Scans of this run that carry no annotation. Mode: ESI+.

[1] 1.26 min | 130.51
**tall** 109.0151
**medium** 108.0167,89.9403,107.9507,100.0098,110.0129,102.0038,125.9612
**short** 101.0058,100.9994,116.9662,84.0814,99.0116

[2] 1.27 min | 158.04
**tall** 79.0218,80.0252,116.0054,107.0001
**medium** 80.0210,117.0031,125.0024,106.9924,125.0108
**short** 97.9949,86.0040,107.9981,137.0014

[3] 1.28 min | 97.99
**tall** 86.0040,76.9988
**medium** 95.0092,79.0217

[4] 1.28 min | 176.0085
**tall** 116.0054,107.0002
**medium** 146.0069,125.0106,137.0017
**short** 97.9948

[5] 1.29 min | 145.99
**tall** 116.0054,107.0002
**medium** 87.0445,79.0217,125.0105,124.9895,86.0040,123.9913
**short** 115.9843,134.9200,97.9948,81.0176,76.9989,78.0139,114.9863

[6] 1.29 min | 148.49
**tall** 116.9663,80.9455
**medium** 98.9558,115.9703,146.9588,121.0288,118.9906,114.9711,118.0021,79.0216
**short** 79.9497,84.0449,78.0138,97.9600,78.9504,131.9530,96.9629,130.0498

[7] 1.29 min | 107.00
**tall** 86.0041,76.9988
**medium** 95.0093,79.0548,79.0218
**short** 107.0002,91.0546

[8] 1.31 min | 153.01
**tall** 79.0218,123.0084,150.9510,109.0111
**medium** 101.0137,118.0162,141.0159,114.0030,139.0001
**short** 132.0130,114.9863,110.0190,121.0286,105.9173,78.0139,134.9198,131.0151,129.9857,135.9277

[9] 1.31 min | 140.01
**tall** 116.9663,80.9456
**medium** 98.9559,79.0218
**short** 118.9993,140.0104,118.0019,111.9687

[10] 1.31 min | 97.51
**tall** 86.0041,76.9988
**medium** 95.0093,79.0217

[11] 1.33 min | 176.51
**tall** 116.0054,107.0002
**medium** 117.0030,146.0068,137.0015,97.9948,107.9978,125.0106
**short** 86.0040,116.9662,76.9986

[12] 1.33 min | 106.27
**tall** 86.0041,90.9483,76.9989
**medium** 95.0093,79.0216,88.9688,79.0543,88.9148

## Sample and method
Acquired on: Q Exactive
Sample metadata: material: mixture of 137 standard compounds; run type: standard; method: Q Exactive; dose: 10 uM
Data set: 137 Standarts QE No Background
